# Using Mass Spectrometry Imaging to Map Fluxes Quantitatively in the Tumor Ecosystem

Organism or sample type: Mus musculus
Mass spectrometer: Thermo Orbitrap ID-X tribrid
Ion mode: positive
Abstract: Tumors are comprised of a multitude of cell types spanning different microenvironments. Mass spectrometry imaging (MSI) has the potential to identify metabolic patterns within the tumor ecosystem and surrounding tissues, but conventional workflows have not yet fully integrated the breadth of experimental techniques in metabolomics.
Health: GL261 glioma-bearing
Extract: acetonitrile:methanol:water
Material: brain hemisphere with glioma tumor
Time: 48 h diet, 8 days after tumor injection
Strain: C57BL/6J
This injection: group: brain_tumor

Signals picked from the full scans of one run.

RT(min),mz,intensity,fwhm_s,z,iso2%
8.39,199.987,8.8e3,10,-,-
8.39,123.040,7.6e3,54,-,-
8.39,376.902,4.4e3,15,-,-
8.39,78.009,3.9e3,103,-,-
8.39,113.107,3.7e3,36,-,-
8.39,726.830,3.2e3,13,-,-
8.39,194.982,2.7e3,13,-,-
8.39,156.102,2.4e3,13,-,-
8.42,352.925,2.7e4,25,-,-
8.42,141.051,8.2e3,30,-,-
8.42,176.962,6.1e3,15,-,-
8.42,176.959,4.3e3,17,-,-
8.45,121.086,1.1e4,11,-,-
8.45,258.978,7.8e3,19,-,-
8.45,103.075,7.7e3,21,-,-
8.45,89.060,6.9e3,34,-,-
8.45,202.967,4.3e3,34,-,-
8.48,98.984,7.3e4,11,-,-
8.48,728.809,2.8e4,74,-,-
8.48,255.945,7.8e3,42,-,-
8.48,96.044,3.3e3,27,-,-
8.48,111.091,3.2e3,11,-,-
8.48,377.947,2.4e3,21,-,-
8.51,212.092,6.4e4,34,-,-
8.51,414.862,5.7e3,36,-,-
8.51,237.937,3.7e3,42,-,-
8.51,393.919,3.7e3,19,-,-
8.51,151.096,3.5e3,23,-,-
8.51,217.998,3.2e3,32,-,-
8.54,444.032,7.1e4,11,1,12
8.54,449.049,2.8e4,11,-,-
8.54,132.077,2.0e4,11,-,-
8.54,451.055,2.0e4,9,-,-
8.54,450.052,1.6e4,13,-,-
8.54,452.059,1.3e4,9,1,-
8.54,448.045,1.2e4,9,-,-
8.54,619.996,1.1e4,9,-,-
8.54,199.987,7.2e3,29,-,-
8.54,87.044,6.8e3,17,-,-
8.54,204.089,3.0e3,13,-,-
8.58,194.085,2.0e4,51,-,-
8.58,177.975,1.8e4,23,-,-
8.58,447.042,8.8e3,13,-,-
8.58,89.115,6.7e3,21,-,-
8.58,100.076,6.6e3,13,-,-
8.58,152.057,4.4e3,13,-,-
8.58,276.989,4.2e3,36,-,-
8.58,625.012,4.0e3,9,-,-
8.58,189.123,2.8e3,32,-,-
8.58,219.029,2.7e3,9,-,-
8.61,352.928,8.6e4,8,-,-
8.61,93.040,1.5e4,19,-,-
8.61,92.035,8.9e3,11,-,-
8.61,116.143,8.9e3,23,-,-
8.61,141.051,6.6e3,11,-,-
8.61,273.955,6.1e3,44,-,-
8.61,203.183,3.8e3,31,-,-
8.61,144.065,2.9e3,36,-,-
8.61,101.107,2.7e3,8,-,-
8.61,220.033,2.6e3,8,-,-
8.61,214.253,2.3e3,13,-,-
8.61,114.055,2.3e3,32,-,-
8.64,552.845,5.7e4,168,-,-
8.64,726.845,2.2e4,72,-,-
8.64,528.887,6.3e3,21,-,-
8.64,164.067,5.1e3,55,-,-
8.64,103.131,4.6e3,15,-,-
8.64,118.086,4.5e3,31,-,-
8.64,222.149,3.7e3,127,-,-
8.64,97.005,2.8e3,17,-,-
8.64,239.135,2.7e3,13,-,-
8.64,132.065,2.7e3,25,-,-
8.64,309.094,2.5e3,31,-,-
8.67,550.881,5.2e4,285,-,-
8.67,74.096,4.6e4,46,-,-
8.67,188.070,6.9e3,25,-,-
8.67,116.002,4.3e3,52,-,-
8.67,365.207,3.3e3,17,-,-
8.70,115.087,9.3e3,17,-,-
8.70,131.118,7.7e3,55,-,-
8.70,103.075,7.4e3,23,-,-
8.70,151.061,4.8e3,73,-,-
8.70,157.028,4.4e3,78,-,-
8.70,566.846,4.3e3,36,-,-
8.70,173.081,3.7e3,19,-,-
8.70,154.086,2.9e3,27,-,-
8.70,301.002,2.8e3,27,-,-
8.70,84.081,2.5e3,13,-,-
8.73,91.029,6.6e4,143,-,-
8.73,90.091,1.2e4,19,-,-
8.73,173.479,1.1e4,17,-,-
8.73,112.051,9.3e3,13,-,-
8.73,86.060,7.0e3,42,-,-
8.73,139.123,5.3e3,36,-,-
8.73,88.076,4.8e3,10,-,-
8.73,112.076,3.2e3,23,-,-
8.73,159.061,3.2e3,46,-,-
8.73,214.099,3.2e3,25,-,-
8.73,149.023,3.1e3,23,-,-
8.73,108.081,3.0e3,10,-,-
8.73,376.902,2.7e3,15,-,-
8.73,240.968,2.4e3,15,-,-
8.77,79.042,8.2e4,27,-,-
8.77,138.091,2.2e4,55,-,-
8.77,130.159,1.8e4,40,-,-
8.77,80.049,1.8e4,19,-,-
8.77,258.663,1.0e4,15,2,-
8.77,93.045,9.5e3,12,-,-
8.77,273.917,8.0e3,10,-,-
8.77,139.018,5.0e3,80,-,-
8.77,245.027,4.1e3,8,-,-
8.77,86.096,3.9e3,27,-,-
8.77,405.846,3.6e3,30,-,-
8.77,240.142,3.2e3,27,-,-
8.77,124.076,2.3e3,17,-,-
8.77,198.149,2.2e3,19,-,-
8.77,118.123,2.0e3,14,-,-
8.80,347.023,4.1e3,8,-,-
8.80,111.092,3.2e3,19,-,-
8.80,390.891,2.6e3,38,-,-
8.83,74.096,1.7e4,25,-,-
8.83,121.086,1.0e4,21,-,-
8.83,522.988,8.6e3,8,-,-
8.83,329.013,8.1e3,8,-,-
8.83,236.934,6.5e3,48,-,-
8.83,374.910,5.2e3,17,-,-
8.83,206.654,5.0e3,8,-,-
8.83,516.967,4.4e3,10,-,-
8.83,154.122,3.3e3,14,-,-
8.86,81.045,6.4e4,57,-,-
8.86,104.106,1.9e4,12,-,-
8.86,206.152,8.5e3,15,-,-
8.86,341.003,4.9e3,17,-,-
8.86,326.003,3.8e3,8,-,-
8.86,108.068,2.1e3,25,-,-
8.90,79.042,6.9e4,15,-,-
8.90,80.049,1.6e4,23,-,-
8.90,112.050,8.8e3,8,-,-
8.90,93.045,8.3e3,8,-,-
8.90,116.143,7.4e3,77,-,-
8.90,170.092,4.2e3,40,-,-
8.93,260.197,1.7e4,13,-,-
8.93,262.204,6.3e3,11,-,-
8.93,105.070,2.2e3,15,-,-
8.96,92.036,7.2e4,10,-,-
8.96,88.111,1.7e4,11,-,-
8.96,464.081,6.1e3,8,-,-
8.96,648.072,5.2e3,8,-,-
8.96,134.118,3.0e3,17,-,-
8.96,82.048,2.8e3,21,-,-
8.99,472.108,6.1e4,10,-,-
8.99,473.112,6.1e4,10,-,-
8.99,471.105,4.6e4,10,-,-
8.99,468.095,4.0e4,10,-,-
8.99,470.101,3.8e4,10,-,-
8.99,474.115,3.7e4,11,-,-
8.99,467.092,3.6e4,10,-,-
8.99,469.098,2.6e4,10,-,-
8.99,475.118,2.6e4,10,-,-
8.99,466.088,2.0e4,11,-,-
8.99,93.040,1.4e4,15,-,-
8.99,476.122,1.4e4,10,-,-
8.99,269.976,1.2e4,11,-,-
8.99,465.085,9.8e3,10,-,-
8.99,87.044,9.1e3,23,-,-
8.99,123.080,6.5e3,23,-,-
8.99,650.079,6.4e3,8,-,-
9.02,105.104,2.9e4,9,-,-
9.02,750.791,1.7e4,63,-,-
9.02,83.060,1.1e4,8,-,-
9.02,202.228,7.3e3,65,-,-
9.02,205.154,7.3e3,13,-,-
9.02,266.966,7.0e3,9,-,-
9.02,104.095,5.9e3,8,-,-
9.02,644.057,4.4e3,10,-,-
9.05,322.993,9.9e3,25,-,-
9.05,614.772,8.5e3,11,-,-
9.05,88.076,8.3e3,9,-,-
9.05,188.070,7.1e3,32,-,-
9.05,97.991,5.0e3,82,-,-
9.05,113.071,4.9e3,38,-,-
9.05,173.081,3.3e3,15,-,-
9.09,173.477,3.0e4,30,-,-
9.09,121.966,1.9e4,36,-,-
9.09,93.045,9.0e3,23,-,-
9.09,770.765,8.4e3,34,-,-
9.09,100.076,7.5e3,40,-,-
9.09,199.180,6.1e3,54,-,-
9.09,104.080,5.7e3,15,-,-
9.09,106.052,5.0e3,48,-,-
9.09,235.966,4.1e3,53,-,-
9.09,104.133,3.9e3,8,-,-
9.09,80.024,3.8e3,44,-,-
9.09,393.919,3.0e3,19,-,-
9.12,136.062,2.1e4,17,-,-
9.12,177.975,1.7e4,9,-,-
9.12,112.050,1.2e4,21,-,-
9.12,145.134,1.2e4,25,-,-
9.12,72.081,5.3e3,17,-,-
9.12,114.055,4.0e3,25,-,-
